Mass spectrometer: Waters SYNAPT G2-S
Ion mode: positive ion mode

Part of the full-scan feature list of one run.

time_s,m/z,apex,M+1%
24,417.0306,1.9e3,-
24,375.9078,1.8e3,-
24,445.0042,1.8e3,-
24,332.9637,1.7e3,-
24,225.1021,1.7e3,-
24,354.5620,1.7e3,-
24,333.0814,1.7e3,-
24,354.0229,1.6e3,-
24,251.0806,1.6e3,-
24,98.9613,1.6e3,-
24,375.6543,1.6e3,-
24,397.1146,1.6e3,-
24,354.8710,1.6e3,-
24,295.1920,1.5e3,-
24,372.0839,1.5e3,-
24,354.8108,1.5e3,-
24,311.8817,1.4e3,-
24,119.0489,1.4e3,-
24,387.0557,1.4e3,-
24,479.1189,1.3e3,-
24,187.0565,1.3e3,-
24,398.2346,1.3e3,-
24,455.1215,1.3e3,-
24,137.9642,1.2e3,-
24,361.0768,1.2e3,-
24,118.0648,1.2e3,-
24,249.1841,1.2e3,-
24,263.2364,1.2e3,-
24,467.1187,1.1e3,-
24,282.2789,1.1e3,-
24,389.0717,1.1e3,-
24,527.1555,1.1e3,-
24,337.1138,1.0e3,-
24,375.5052,1.0e3,-
24,157.0372,9.8e2,-
25,571.1810,1.5e4,36
25,437.1930,1.4e4,27
25,299.2942,8.6e3,24
25,603.2224,8.0e3,43
25,311.6597,6.2e3,-
25,316.9295,5.7e3,-
25,527.1918,5.4e3,33
25,353.4068,5.0e3,60
25,311.3776,5.0e3,62
25,415.0323,3.9e3,-
25,353.6536,3.6e3,-
25,375.7616,3.4e3,-
25,310.3100,3.2e3,-
25,375.7855,3.1e3,-
25,311.3978,3.0e3,-
25,205.1221,2.9e3,-
25,375.8138,2.6e3,-
25,375.8767,2.5e3,-
25,677.2221,2.4e3,-
25,375.8985,2.4e3,-
25,587.1569,2.3e3,-
25,483.3438,2.2e3,-
25,97.9685,2.1e3,-
25,745.2103,2.1e3,-
25,495.1500,2.0e3,-
25,723.2336,1.9e3,-
25,367.1275,1.8e3,-
25,375.5814,1.8e3,-
25,375.4030,1.7e3,-
25,375.4165,1.5e3,111
25,323.2251,1.5e3,-
25,151.9375,1.5e3,-
25,261.1005,1.5e3,-
25,463.1714,1.4e3,-
25,119.0856,1.4e3,-
25,510.9959,1.4e3,-
25,572.9287,1.3e3,-
25,163.1115,1.3e3,-
25,306.2784,1.3e3,-
25,110.0600,1.3e3,-
25,619.2194,1.3e3,-
25,277.0937,1.2e3,-
25,334.3078,1.2e3,-
25,379.7029,1.2e3,-
25,358.1184,1.1e3,-
25,193.9298,1.1e3,-
25,505.0488,1.0e3,-
25,661.2279,1.0e3,-
25,375.3785,9.6e2,-
25,402.3565,9.6e2,-
26,397.3823,1.9e4,32
26,401.1441,9.0e3,27
26,615.3372,7.8e3,44
26,605.3085,6.5e3,37
26,395.3666,6.0e3,33
26,353.7163,4.0e3,-
26,442.1701,3.3e3,-
26,353.5150,3.1e3,-
26,353.8183,2.9e3,37
26,107.0489,2.6e3,-
26,353.5783,2.3e3,-
26,311.4111,1.7e3,-
26,375.5446,1.6e3,-
26,375.7069,1.6e3,-
26,375.2527,1.3e3,-
26,577.1179,1.2e3,-
26,375.6144,1.2e3,-
26,431.1551,1.2e3,-
27,553.3919,5.8e3,29
27,531.4076,4.2e3,35
27,547.1836,3.7e3,43
27,542.3724,3.5e3,75
27,375.7767,2.7e3,-
27,453.1672,2.5e3,-
27,311.5800,2.1e3,-
27,375.6653,2.1e3,-
27,375.4868,1.9e3,-
27,375.8031,1.9e3,-
27,375.8935,1.6e3,-
28,663.4531,6.7e3,49
28,685.4350,6.1e3,48
28,518.4146,2.1e3,-
28,347.2240,1.5e3,-
28,607.3904,1.2e3,-
28,653.1774,1.1e3,-
28,375.4242,9.2e2,-
29,521.4201,2.2e3,-
29,523.3794,1.3e3,-
29,600.3679,1.3e3,-
29,639.4948,1.1e3,-
29,537.4898,9.5e2,-
29,589.3344,7.0e2,-
31,515.4123,1.1e5,30
31,329.2141,6.5e3,24
31,143.0161,2.5e3,-
31,534.3850,1.8e3,80
31,538.3247,8.8e2,-
31,537.6713,8.7e2,92
31,538.1503,8.2e2,-
31,538.5148,6.5e2,-
32,537.3944,9.9e5,30
32,385.1724,6.2e3,21
32,575.3917,1.7e3,50
32,535.3807,1.3e3,-
32,701.4089,1.0e3,55
32,556.4397,9.9e2,-
32,538.4332,9.8e2,-
32,597.3515,8.2e2,-
32,537.9435,7.9e2,-
32,641.5098,7.7e2,-
32,403.1824,6.8e2,-
32,538.0737,6.8e2,80
32,279.2318,5.0e2,-
32,579.3326,4.1e2,-
33,599.3648,3.6e3,-
33,595.3531,1.9e3,-
33,648.4610,1.1e3,-
33,233.0731,1.1e3,-
33,537.7114,5.8e2,-
33,537.9191,5.4e2,-
33,537.6496,4.9e2,-
34,553.3688,5.9e4,32
34,551.4095,1.4e3,39
34,560.4690,1.4e3,40
34,116.9749,6.6e2,-
34,526.3975,5.9e2,-
34,537.7011,5.3e2,-
35,541.3986,2.3e3,-
35,538.4590,1.0e3,-
36,570.3691,1.1e3,-
36,538.0024,5.0e2,-
36,538.2447,4.3e2,125
36,349.1798,3.8e2,-
36,336.1288,3.6e2,-
36,247.2419,2.6e2,-
37,538.4711,9.5e2,-
37,538.5260,7.7e2,-
37,643.5256,7.7e2,55
37,537.9713,6.1e2,152
37,538.2173,3.9e2,-
37,537.6301,3.8e2,-
38,538.5663,9.8e2,-
38,537.8763,3.9e2,-
38,538.7991,3.4e2,-
38,140.9521,2.8e2,-
38,224.9559,2.7e2,-
40,214.9172,3.7e2,-
41,633.3439,3.4e2,-
42,538.5414,6.0e2,-
42,295.1908,4.2e2,-
42,170.9901,3.3e2,-
42,180.1242,3.1e2,-
44,180.1111,2.6e2,-
44,188.0243,2.4e2,-
46,375.0604,4.1e2,-
46,496.7651,3.1e2,-
46,165.1130,3.1e2,-
46,74.0964,2.6e2,-
46,289.1548,2.4e2,-
47,123.0554,3.2e2,-
48,220.1796,5.4e2,-
48,164.9314,3.2e2,-
48,337.1047,2.9e2,-
48,313.2734,2.4e2,-
50,146.0484,3.4e2,-
50,239.0881,3.4e2,-
50,120.0552,2.4e2,-
51,258.1505,3.4e2,-
53,147.0316,2.3e2,-
